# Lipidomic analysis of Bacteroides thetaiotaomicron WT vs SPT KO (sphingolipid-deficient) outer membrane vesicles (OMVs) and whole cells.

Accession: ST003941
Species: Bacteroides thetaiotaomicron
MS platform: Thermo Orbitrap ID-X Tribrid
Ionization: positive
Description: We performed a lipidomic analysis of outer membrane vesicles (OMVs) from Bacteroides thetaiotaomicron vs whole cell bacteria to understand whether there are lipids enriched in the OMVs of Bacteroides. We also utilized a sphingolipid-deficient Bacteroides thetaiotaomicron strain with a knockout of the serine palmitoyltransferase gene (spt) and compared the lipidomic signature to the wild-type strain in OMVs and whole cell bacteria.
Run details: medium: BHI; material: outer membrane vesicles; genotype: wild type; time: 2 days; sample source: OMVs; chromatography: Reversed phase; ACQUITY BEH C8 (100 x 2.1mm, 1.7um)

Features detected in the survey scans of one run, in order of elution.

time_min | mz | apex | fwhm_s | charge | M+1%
13.69 | 506.858 | 5.2e4 | 7 | - | -
13.69 | 582.832 | 4.9e4 | 3 | - | -
13.69 | 388.902 | 4.8e4 | 7 | - | -
13.70 | 584.809 | 2.8e5 | 145 | - | -
13.70 | 466.871 | 9.1e4 | 55 | - | -
13.70 | 757.757 | 7.2e4 | 23 | - | -
13.70 | 640.817 | 5.9e4 | 9 | - | -
13.70 | 709.803 | 5.1e4 | 6 | - | -
13.70 | 665.796 | 1.0e5 | 28 | - | -
13.70 | 511.856 | 9.7e4 | 73 | - | -
13.70 | 611.812 | 7.8e4 | 21 | - | -
13.70 | 690.788 | 5.6e4 | 5 | - | -
13.70 | 286.898 | 5.4e4 | 10 | - | -
13.70 | 811.763 | 5.0e4 | 4 | - | -
13.71 | 457.272 | 1.8e5 | 193 | - | -
13.72 | 980.700 | 6.0e4 | 6 | - | -
13.72 | 628.818 | 5.9e4 | 8 | - | -
13.72 | 802.787 | 5.5e4 | 8 | - | -
13.72 | 242.211 | 5.3e4 | 26 | - | -
13.72 | 694.784 | 5.2e4 | 11 | - | -
13.72 | 819.727 | 4.8e4 | 8 | - | -
13.72 | 442.867 | 4.8e4 | 8 | - | -
13.72 | 782.755 | 1.6e5 | 103 | - | -
13.73 | 554.855 | 7.2e4 | 55 | - | -
13.73 | 579.844 | 5.3e4 | 14 | - | -
13.74 | 546.814 | 5.4e4 | 9 | - | -
13.74 | 356.910 | 5.1e4 | 18 | - | -
13.74 | 674.291 | 5.0e4 | 5 | - | -
13.75 | 289.925 | 6.4e4 | 42 | - | -
13.75 | 649.788 | 5.0e4 | 4 | - | -
13.75 | 658.814 | 1.1e5 | 19 | - | -
13.75 | 733.784 | 4.8e4 | 4 | - | -
13.76 | 564.827 | 5.3e4 | 16 | - | -
13.76 | 680.481 | 5.0e4 | 25 | - | -
13.77 | 717.775 | 5.3e4 | 3 | - | -
13.77 | 676.790 | 5.1e4 | 10 | - | -
13.77 | 497.841 | 1.2e5 | 32 | - | -
13.77 | 254.910 | 6.5e4 | 70 | - | -
13.77 | 565.567 | 6.0e4 | 17 | - | -
13.78 | 486.867 | 2.0e5 | 84 | - | -
13.79 | 763.774 | 6.6e4 | 8 | - | -
13.79 | 226.952 | 8.6e4 | 30 | - | -
13.79 | 390.885 | 5.1e4 | 14 | - | -
13.81 | 496.839 | 7.0e4 | 16 | - | -
13.81 | 260.927 | 5.7e4 | 14 | - | -
13.83 | 695.786 | 6.1e4 | 14 | - | -
13.83 | 322.898 | 7.0e4 | 53 | - | -
13.84 | 435.870 | 9.5e4 | 23 | - | -
13.85 | 262.923 | 6.9e4 | 28 | - | -
13.85 | 669.787 | 5.8e4 | 19 | - | -
13.86 | 226.180 | 7.9e4 | 30 | - | -
13.86 | 298.894 | 5.3e4 | 20 | - | -
13.87 | 533.812 | 6.2e4 | 36 | - | -
13.87 | 601.799 | 6.1e4 | 23 | - | -
13.88 | 565.828 | 7.0e4 | 25 | - | -
13.90 | 428.891 | 1.1e5 | 281 | - | -
13.92 | 409.871 | 5.3e4 | 17 | - | -
13.92 | 471.841 | 9.9e4 | 26 | - | -
13.93 | 367.883 | 8.3e4 | 30 | - | -
13.95 | 654.332 | 1.1e5 | 300 | - | -
13.95 | 305.912 | 6.0e4 | 27 | - | -
13.96 | 539.829 | 6.2e4 | 16 | - | -
13.98 | 341.883 | 5.6e4 | 19 | - | -
14.03 | 273.896 | 6.0e4 | 21 | - | -
14.04 | 1278.353 | 2.0e5 | 7 | 1 | 79
14.06 | 1276.354 | 1.8e5 | 7 | 1 | 113
14.06 | 403.854 | 8.1e4 | 28 | - | -
14.10 | 299.895 | 1.1e5 | 26 | - | -
14.12 | 429.853 | 1.4e5 | 78 | - | -
14.13 | 488.831 | 5.8e4 | 13 | - | -
14.16 | 420.844 | 5.7e4 | 14 | - | -
14.16 | 576.801 | 4.9e4 | 9 | - | -
14.16 | 316.885 | 5.8e4 | 11 | - | -
14.16 | 415.183 | 5.0e4 | 13 | - | -
14.19 | 280.924 | 6.6e4 | 6 | - | -
14.19 | 349.882 | 5.1e4 | 6 | - | -
14.20 | 231.908 | 2.0e5 | 8 | - | -
14.20 | 263.934 | 1.9e5 | 8 | - | -
14.20 | 446.843 | 8.0e4 | 10 | - | -
14.20 | 407.908 | 5.2e4 | 6 | - | -
14.20 | 375.881 | 1.4e5 | 6 | - | -
14.20 | 249.918 | 9.0e4 | 10 | - | -
14.20 | 508.814 | 7.8e4 | 6 | - | -
14.20 | 277.950 | 7.6e4 | 5 | - | -
14.20 | 522.829 | 6.5e4 | 4 | - | -
14.20 | 638.772 | 6.2e4 | 5 | - | -
14.20 | 460.859 | 5.3e4 | 6 | - | -
14.20 | 457.885 | 5.1e4 | 7 | - | -
14.21 | 491.824 | 2.2e5 | 9 | - | -
14.21 | 361.866 | 1.4e5 | 9 | - | -
14.21 | 245.923 | 1.3e5 | 5 | - | -
14.21 | 443.869 | 1.1e5 | 9 | - | -
14.21 | 393.892 | 9.7e4 | 8 | - | -
14.21 | 379.876 | 7.7e4 | 7 | - | -
14.21 | 389.897 | 6.6e4 | 6 | - | -
14.21 | 482.815 | 5.4e4 | 6 | - | -
14.21 | 410.882 | 5.0e4 | 6 | - | -
14.22 | 505.839 | 2.0e5 | 5 | - | -
14.22 | 465.824 | 1.0e5 | 7 | - | -
14.22 | 519.855 | 8.7e4 | 8 | - | -
